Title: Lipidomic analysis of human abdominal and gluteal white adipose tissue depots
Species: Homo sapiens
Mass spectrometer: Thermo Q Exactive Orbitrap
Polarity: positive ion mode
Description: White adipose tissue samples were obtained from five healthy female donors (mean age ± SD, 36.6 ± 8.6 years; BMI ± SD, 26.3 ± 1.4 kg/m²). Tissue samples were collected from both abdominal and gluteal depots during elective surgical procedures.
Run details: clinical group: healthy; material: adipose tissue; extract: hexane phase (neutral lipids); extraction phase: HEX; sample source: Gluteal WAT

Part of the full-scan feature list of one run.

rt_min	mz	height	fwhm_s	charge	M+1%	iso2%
22.25	251.0473	3.7e5	24	-	-	-
22.25	853.7284	2.8e5	16	-	-	-
22.25	629.5563	2.4e5	13	-	-	-
22.29	885.7293	1.8e6	16	1	48	-
22.29	937.7418	1.2e6	13	-	-	-
22.29	864.6908	1.1e6	13	-	-	-
22.29	874.8228	8.4e5	13	1	44	-
22.29	841.7315	7.4e5	10	-	-	-
22.29	371.3164	5.2e5	31	-	-	-
22.29	327.0086	4.8e5	26	-	-	-
22.29	279.1596	4.6e5	42	-	-	-
22.29	584.5256	2.9e5	29	-	-	-
22.29	540.4486	2.3e5	13	-	-	-
22.34	563.5036	9.9e5	18	1	46	-
22.34	313.1440	5.3e5	37	-	-	-
22.34	993.7676	4.3e5	10	-	-	-
22.34	419.2482	3.5e5	42	-	-	-
22.34	343.2962	2.6e5	16	-	-	-
22.34	286.2385	2.1e5	29	-	-	-
22.38	820.7770	1.0e6	16	1	65	-
22.38	794.7241	5.6e5	39	-	-	-
22.38	1020.7832	4.3e5	10	-	-	-
22.38	291.2534	3.3e5	16	-	-	-
22.38	399.2514	3.1e5	29	-	-	-
22.38	332.3314	2.5e5	34	-	-	-
22.43	423.2002	2.8e5	45	-	-	-
22.47	822.7925	8.3e5	10	1	52	-
22.47	994.7612	5.5e5	10	-	-	-
22.47	640.4644	5.2e5	29	-	-	-
22.47	544.4584	4.0e5	34	-	-	-
22.47	309.2278	2.8e5	626	-	-	-
22.51	848.8071	1.1e6	13	1	74	-
22.51	1008.8913	7.6e5	13	-	-	-
22.51	297.2429	5.2e5	39	-	-	-
22.56	420.3334	3.8e5	18	-	-	-
22.60	905.0083	1.2e6	16	-	-	-
22.60	284.3316	3.1e5	176	-	-	-
22.64	341.3055	3.9e5	71	-	-	-
22.69	904.6632	1.8e6	11	-	-	-
22.69	927.7676	1.2e6	18	-	-	-
22.69	905.1139	1.0e6	16	-	-	-
22.69	976.8876	6.8e5	16	1	93	-
22.78	938.8536	1.6e6	16	-	-	-
22.78	394.3535	4.2e5	121	-	-	-
22.86	879.6816	1.1e6	16	-	-	-
22.86	863.7956	9.3e5	24	-	-	-
22.91	607.5591	1.1e6	32	-	-	-
22.91	950.8724	6.3e5	18	-	-	-
23.00	941.7282	8.3e5	16	-	-	-
23.00	968.7488	5.6e5	21	-	-	-
23.00	1019.7449	5.5e5	16	-	-	-
23.00	549.4885	4.7e5	13	-	-	-
23.00	1126.9951	4.5e5	24	1	92	-
23.00	1006.8839	4.1e5	16	-	-	-
23.00	614.4844	3.9e5	26	-	-	-
23.00	636.5573	3.0e5	47	-	-	-
23.04	1008.8956	1.3e6	47	1	69	-
23.04	839.7491	6.6e5	13	-	-	-
23.04	589.5566	6.4e5	29	-	-	-
23.04	865.7660	4.3e5	10	-	-	-
23.04	608.5714	3.9e5	16	-	-	-
23.04	796.7732	2.8e5	13	-	-	-
23.08	867.7813	1.8e6	24	1	52	-
23.08	848.8090	1.5e6	13	1	48	-
23.08	845.8005	1.0e6	10	1	29	-
23.08	1034.9122	4.0e5	26	-	-	-
23.08	291.2536	2.7e5	581	-	-	-
23.13	895.7731	1.2e6	18	1	70	-
23.13	991.7915	7.0e5	18	1	52	-
23.13	942.7367	5.0e5	16	-	-	-
23.13	447.2794	4.3e5	636	-	-	-
23.13	924.8541	3.3e5	10	-	-	-
23.13	853.6247	3.2e5	13	-	-	-
23.13	922.7901	3.2e5	45	-	-	-
23.13	565.5676	2.5e5	18	-	-	-
23.13	372.3200	2.4e5	45	-	-	-
23.17	939.7786	8.4e5	18	1	56	-
23.17	915.7170	6.2e5	10	1	43	-
23.17	619.5677	4.3e5	24	-	-	-
23.17	1153.0132	4.2e5	29	-	-	-
23.17	1061.7217	3.4e5	10	-	-	-
23.17	813.7340	3.3e5	11	-	-	-
23.21	438.3800	5.5e5	644	-	-	-
23.21	419.2479	3.4e5	61	-	-	-
23.21	265.1802	1.8e5	53	-	-	-
23.21	265.2167	1.4e5	45	-	-	-
23.26	874.8247	1.3e6	13	1	68	-
23.26	819.7816	1.2e6	13	1	55	-
23.26	949.8212	9.2e5	16	1	72	-
23.26	980.8645	7.8e5	11	1	80	-
23.26	565.5205	4.7e5	13	-	-	-
23.26	591.5724	4.6e5	21	-	-	-
23.26	943.8543	4.0e5	18	-	-	-
23.26	1100.9796	2.8e5	16	-	-	-
23.26	658.5112	2.5e5	55	-	-	-
23.26	268.2124	1.6e5	571	-	-	-
23.30	537.5245	1.3e6	16	1	47	-
23.30	959.9859	8.6e5	16	-	-	-
23.30	796.7399	5.8e5	358	-	-	-
23.30	959.8028	5.1e5	18	-	-	-
